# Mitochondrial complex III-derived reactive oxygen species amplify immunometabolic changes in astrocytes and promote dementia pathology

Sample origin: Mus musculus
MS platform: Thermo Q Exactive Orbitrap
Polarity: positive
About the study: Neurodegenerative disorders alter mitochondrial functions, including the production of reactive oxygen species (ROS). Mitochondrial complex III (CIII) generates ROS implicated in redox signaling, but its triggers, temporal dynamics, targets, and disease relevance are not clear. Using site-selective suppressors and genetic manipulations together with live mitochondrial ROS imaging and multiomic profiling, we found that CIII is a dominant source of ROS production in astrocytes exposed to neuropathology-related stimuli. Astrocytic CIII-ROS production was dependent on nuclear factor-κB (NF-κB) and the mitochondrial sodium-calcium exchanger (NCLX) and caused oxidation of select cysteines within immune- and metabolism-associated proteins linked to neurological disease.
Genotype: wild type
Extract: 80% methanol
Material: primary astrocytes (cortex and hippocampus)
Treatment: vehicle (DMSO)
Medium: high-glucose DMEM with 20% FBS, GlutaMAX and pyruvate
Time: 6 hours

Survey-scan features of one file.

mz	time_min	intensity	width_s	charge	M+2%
100.564	9.89	7.0e4	7	-	-
89.270	9.89	5.6e4	8	-	-
258.087	9.91	4.7e5	15	-	-
191.102	9.91	2.1e5	14	-	-
503.690	9.91	1.9e5	11	-	-
646.281	9.91	1.8e5	8	-	-
98.983	9.91	1.6e5	5	-	-
452.481	9.91	1.4e5	8	-	-
531.688	9.93	3.6e5	18	-	-
457.622	9.93	2.3e5	7	-	-
190.129	9.93	1.9e5	9	-	-
540.201	9.93	1.6e5	12	-	-
913.342	9.95	4.7e5	6	1	-
542.230	9.95	2.8e5	8	-	-
440.630	9.95	2.0e5	8	2	-
329.067	9.95	1.8e5	7	-	-
502.660	9.95	1.5e5	18	-	-
249.155	9.96	3.5e5	13	-	-
231.573	9.96	2.8e5	8	-	-
285.128	9.96	2.5e5	8	-	-
280.586	9.96	1.7e5	5	-	-
168.051	9.96	6.9e4	6	-	-
301.088	9.98	4.1e5	8	1	-
247.166	9.98	3.7e5	81	-	-
399.638	9.98	3.1e5	6	-	-
530.208	9.98	3.1e5	6	-	-
301.590	9.98	3.0e5	7	-	-
344.133	9.98	2.9e5	13	-	-
366.114	9.98	2.2e5	7	-	-
405.142	9.98	2.1e5	7	-	-
177.074	9.98	1.6e5	8	-	-
281.578	9.98	1.5e5	5	-	-
115.050	9.98	1.3e5	14	-	-
294.598	9.98	1.2e5	6	-	-
241.129	9.98	6.8e4	9	-	-
166.107	9.98	6.7e4	6	-	-
185.059	9.98	6.4e4	7	-	-
405.208	10.00	4.6e5	14	-	-
290.104	10.00	3.7e5	8	-	-
579.200	10.00	3.5e5	8	1	-
566.218	10.00	3.5e5	7	-	-
358.612	10.00	3.2e5	7	-	-
540.177	10.00	2.8e5	8	-	-
411.146	10.00	2.3e5	19	-	-
276.586	10.00	2.2e5	7	-	-
417.143	10.00	2.0e5	5	-	-
264.118	10.00	1.7e5	14	-	-
423.649	10.00	1.7e5	7	-	-
87.079	10.00	1.3e5	8	-	-
545.694	10.00	1.3e5	5	-	-
279.075	10.00	1.2e5	5	-	-
246.588	10.00	1.2e5	6	-	-
535.197	10.00	1.2e5	5	-	-
170.032	10.02	4.7e5	12	-	-
529.187	10.02	3.7e5	7	2	-
201.071	10.02	3.4e5	9	-	-
330.114	10.02	2.4e5	5	-	-
243.082	10.02	2.3e5	15	-	-
288.591	10.02	2.0e5	8	-	-
576.189	10.02	1.8e5	6	-	-
132.085	10.04	4.4e5	20	-	-
471.150	10.04	3.0e5	7	2	-
120.059	10.04	3.0e5	9	-	-
518.195	10.04	2.5e5	7	-	-
472.149	10.04	2.1e5	8	-	-
201.560	10.04	1.9e5	6	-	-
233.063	10.04	1.9e5	8	-	-
460.157	10.04	1.7e5	5	-	-
133.061	10.04	1.7e5	6	-	-
521.178	10.04	1.6e5	5	-	-
435.649	10.04	1.3e5	7	-	-
120.054	10.04	1.0e5	13	-	-
343.164	10.04	1.0e5	12	-	-
230.095	10.06	4.9e5	12	-	-
468.140	10.06	4.1e5	14	-	-
547.193	10.06	3.4e5	8	2	-
470.163	10.06	2.9e5	8	2	-
217.067	10.06	2.8e5	12	-	-
120.057	10.06	1.4e5	8	-	-
332.605	10.06	1.3e5	8	-	-
248.573	10.06	1.0e5	5	-	-
659.237	10.08	4.9e5	9	1	32
530.686	10.08	4.4e5	9	2	-
252.077	10.08	4.4e5	13	-	-
330.123	10.08	4.3e5	9	2	-
306.597	10.08	3.1e5	8	2	-
402.627	10.08	3.1e5	9	-	-
472.649	10.08	2.1e5	5	-	-
262.128	10.08	1.6e5	8	-	-
190.118	10.08	1.4e5	11	-	-
500.111	10.08	1.2e5	15	-	-
137.082	10.08	1.2e5	7	-	-
218.150	10.08	1.1e5	9	-	-
331.605	10.10	4.1e5	9	2	-
116.070	10.10	3.9e5	25	-	-
156.063	10.10	3.7e5	11	-	-
332.115	10.10	3.0e5	8	-	-
156.091	10.10	2.8e5	6	-	-
143.081	10.10	2.5e5	11	-	-
511.235	10.10	1.6e5	7	-	-
97.076	10.10	1.6e5	6	-	-
216.065	10.10	1.4e5	9	-	-
543.174	10.10	1.3e5	6	-	-
116.143	10.10	1.1e5	14	-	-
456.142	10.10	6.4e4	11	-	-
532.177	10.12	4.1e5	8	2	-
533.178	10.12	3.7e5	7	2	-
662.220	10.12	3.4e5	9	2	-
663.223	10.12	2.6e5	8	1	-
344.090	10.12	2.2e5	12	-	-
403.627	10.12	1.9e5	7	2	-
139.050	10.12	1.6e5	19	-	-
228.082	10.12	1.5e5	8	-	-
602.700	10.12	1.2e5	8	-	-
462.141	10.12	1.1e5	7	-	-
98.060	10.12	6.4e4	18	-	-
103.058	10.14	4.5e5	13	-	-
272.085	10.14	4.4e5	14	2	-
92.059	10.14	3.3e5	11	-	-
760.583	10.14	2.8e5	26	-	-
591.715	10.14	2.7e5	6	2	-
488.177	10.14	2.6e5	13	-	-
91.052	10.14	2.3e5	11	-	-
111.068	10.14	2.2e5	12	-	-
182.081	10.14	2.2e5	21	-	-
120.072	10.14	2.1e5	14	-	-
461.656	10.14	1.6e5	8	-	-
332.613	10.14	1.6e5	8	-	-
535.234	10.14	1.6e5	7	-	-
590.196	10.14	1.4e5	7	-	-
115.086	10.14	1.4e5	15	-	-
582.182	10.14	1.3e5	11	-	-
224.087	10.14	1.2e5	13	-	-
418.642	10.14	1.1e5	8	-	-
734.244	10.14	1.1e5	7	-	-
342.599	10.14	1.1e5	9	-	-
265.065	10.14	8.6e4	12	-	-
487.181	10.14	6.7e4	9	-	-
245.113	10.14	4.8e4	8	-	-
331.614	10.16	4.7e5	12	-	-
362.155	10.16	4.7e5	12	-	-
213.071	10.16	3.9e5	16	-	-
218.113	10.16	3.3e5	14	-	-
502.161	10.16	3.2e5	16	1	-
112.087	10.16	3.0e5	20	-	-
111.055	10.16	2.9e5	22	-	-
462.156	10.16	2.5e5	9	-	-
362.117	10.16	1.7e5	9	2	-
342.114	10.16	1.7e5	6	-	-
333.115	10.16	1.6e5	11	-	-
140.068	10.16	1.6e5	16	-	-
120.056	10.16	1.5e5	7	-	-
158.029	10.16	1.3e5	13	-	-
324.095	10.16	1.2e5	14	-	-
232.577	10.16	1.2e5	7	-	-
210.564	10.16	1.1e5	7	-	-
302.587	10.16	1.1e5	5	-	-
272.108	10.16	9.9e4	14	-	-
323.082	10.16	6.7e4	12	-	-
438.218	10.16	5.5e4	9	-	-
367.065	10.18	3.9e5	15	-	-
383.115	10.18	2.9e5	15	-	-
323.099	10.18	1.5e5	6	-	-
734.567	10.18	1.5e5	5	-	-
164.067	10.18	1.4e5	20	-	-
120.074	10.18	1.3e5	12	-	-
384.109	10.18	1.3e5	13	-	-
395.617	10.18	1.1e5	4	-	-
297.104	10.18	9.6e4	8	-	-
302.579	10.18	9.4e4	8	-	-
90.060	10.18	4.8e4	8	-	-
345.212	10.18	4.3e4	6	-	-
177.123	10.20	4.1e5	19	-	-
147.112	10.20	3.7e5	20	-	-
456.645	10.20	2.8e5	6	2	-
272.017	10.20	2.8e5	20	-	-
156.053	10.20	2.3e5	11	-	-
326.595	10.20	2.2e5	6	-	-
269.039	10.20	2.1e5	9	-	-
369.060	10.20	1.9e5	13	-	-
156.101	10.20	1.7e5	8	-	-
355.097	10.20	1.6e5	13	-	-
146.081	10.20	1.4e5	16	-	-
397.609	10.20	1.2e5	7	-	-
782.566	10.20	1.1e5	14	-	-
810.598	10.20	1.1e5	19	1	-
652.182	10.20	1.0e5	7	-	-
97.039	10.20	9.8e4	26	-	-
160.060	10.20	9.7e4	11	-	-
528.158	10.20	9.5e4	6	-	-
732.552	10.20	9.2e4	6	-	-
244.066	10.20	8.7e4	6	-	-
89.060	10.20	8.0e4	13	-	-
591.155	10.20	3.9e4	6	-	-
175.119	10.22	4.4e5	24	-	-
389.047	10.22	2.7e5	15	-	-
467.136	10.22	2.4e5	12	-	-
262.077	10.22	2.3e5	19	-	-
184.108	10.22	1.3e5	7	-	-
274.012	10.22	1.3e5	12	-	-
